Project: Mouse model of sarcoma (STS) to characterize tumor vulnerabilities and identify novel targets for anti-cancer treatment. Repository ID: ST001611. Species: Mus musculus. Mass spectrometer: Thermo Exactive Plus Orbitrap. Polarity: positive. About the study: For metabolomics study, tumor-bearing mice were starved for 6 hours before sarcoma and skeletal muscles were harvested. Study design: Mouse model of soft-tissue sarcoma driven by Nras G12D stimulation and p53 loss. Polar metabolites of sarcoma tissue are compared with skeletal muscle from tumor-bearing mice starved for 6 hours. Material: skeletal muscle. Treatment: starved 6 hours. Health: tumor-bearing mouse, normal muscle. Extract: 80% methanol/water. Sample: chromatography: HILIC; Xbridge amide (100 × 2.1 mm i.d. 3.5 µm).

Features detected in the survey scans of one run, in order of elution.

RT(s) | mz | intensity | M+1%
570 | 396.849 | 3.7e4 | -
570 | 129.052 | 3.6e4 | -
570 | 173.079 | 3.5e4 | -
570 | 286.034 | 3.5e4 | -
570 | 120.102 | 3.3e4 | -
570 | 148.004 | 3.3e4 | -
570 | 232.141 | 2.8e4 | -
570 | 102.066 | 2.6e4 | -
571 | 130.098 | 2.8e5 | -
571 | 170.033 | 2.4e5 | -
571 | 198.989 | 1.1e5 | -
571 | 302.208 | 9.1e4 | -
571 | 158.922 | 4.3e4 | -
571 | 299.209 | 4.1e4 | -
571 | 194.033 | 3.9e4 | -
571 | 188.962 | 2.6e4 | -
573 | 113.090 | 4.1e5 | -
573 | 70.065 | 4.0e4 | -
573 | 89.107 | 3.0e4 | -
573 | 96.928 | 2.4e4 | -
574 | 204.940 | 8.1e4 | -
574 | 164.009 | 4.4e4 | -
574 | 202.922 | 4.2e4 | -
574 | 183.012 | 4.0e4 | -
575 | 265.112 | 1.4e5 | 13
575 | 160.133 | 8.5e4 | -
575 | 112.090 | 6.9e4 | -
575 | 112.083 | 6.5e4 | -
575 | 266.866 | 6.2e4 | -
575 | 134.069 | 6.0e4 | -
575 | 122.071 | 5.0e4 | -
575 | 362.986 | 3.8e4 | -
575 | 156.979 | 2.7e4 | -
575 | 347.229 | 2.7e4 | -
577 | 123.055 | 3.6e5 | -
577 | 162.113 | 1.1e5 | -
577 | 162.929 | 4.3e4 | -
577 | 306.859 | 3.5e4 | -
577 | 372.830 | 2.3e4 | -
577 | 200.894 | 2.2e4 | -
577 | 194.139 | 2.1e4 | -
578 | 112.092 | 2.4e4 | -
581 | 96.058 | 3.4e4 | -
581 | 111.092 | 2.9e4 | -
583 | 113.090 | 5.4e5 | 2
583 | 83.060 | 4.1e5 | 5
583 | 222.170 | 2.1e5 | 9
583 | 113.084 | 1.1e5 | -
584 | 124.025 | 2.6e5 | -
584 | 322.993 | 1.2e5 | -
584 | 428.037 | 1.1e5 | -
584 | 627.202 | 9.4e4 | 25
584 | 243.176 | 7.4e4 | -
584 | 142.027 | 6.1e4 | -
584 | 227.114 | 4.7e4 | -
584 | 348.071 | 4.6e4 | -
584 | 176.876 | 4.1e4 | -
584 | 314.105 | 3.2e4 | 27
584 | 341.004 | 3.1e4 | -
584 | 196.878 | 2.6e4 | -
584 | 284.197 | 2.3e4 | -
586 | 170.093 | 2.8e5 | -
586 | 137.046 | 4.3e4 | -
586 | 187.001 | 2.4e4 | -
589 | 349.055 | 6.0e4 | -
589 | 508.004 | 4.9e4 | -
589 | 112.084 | 4.6e4 | -
589 | 154.942 | 2.1e4 | -
592 | 266.160 | 2.7e4 | -
593 | 118.083 | 2.1e4 | -
595 | 146.060 | 2.8e5 | -
596 | 116.986 | 4.8e5 | -
596 | 165.051 | 3.5e5 | -
596 | 128.071 | 2.6e5 | -
596 | 218.896 | 2.2e4 | -
596 | 132.082 | 2.0e4 | -
598 | 170.093 | 3.4e5 | -
603 | 110.071 | 1.9e5 | -
603 | 244.166 | 2.3e4 | -
604 | 123.055 | 4.2e5 | -
604 | 170.093 | 3.8e5 | -
606 | 165.051 | 3.7e5 | -
609 | 134.997 | 1.3e5 | -
611 | 181.109 | 2.3e4 | -
611 | 317.219 | 2.2e4 | -
611 | 162.043 | 2.2e4 | -
612 | 339.109 | 1.4e5 | 12
614 | 104.107 | 1.3e5 | 7
614 | 151.080 | 3.7e4 | -
615 | 323.135 | 1.5e5 | 12
615 | 118.035 | 2.6e4 | -
615 | 179.040 | 2.4e4 | -
617 | 221.150 | 2.5e4 | -
620 | 214.647 | 6.5e4 | 20
623 | 84.081 | 6.7e4 | -
625 | 284.138 | 1.2e5 | 9
625 | 247.179 | 9.2e4 | -
625 | 124.096 | 4.9e4 | -
625 | 117.102 | 3.3e4 | -
626 | 123.594 | 3.8e5 | -
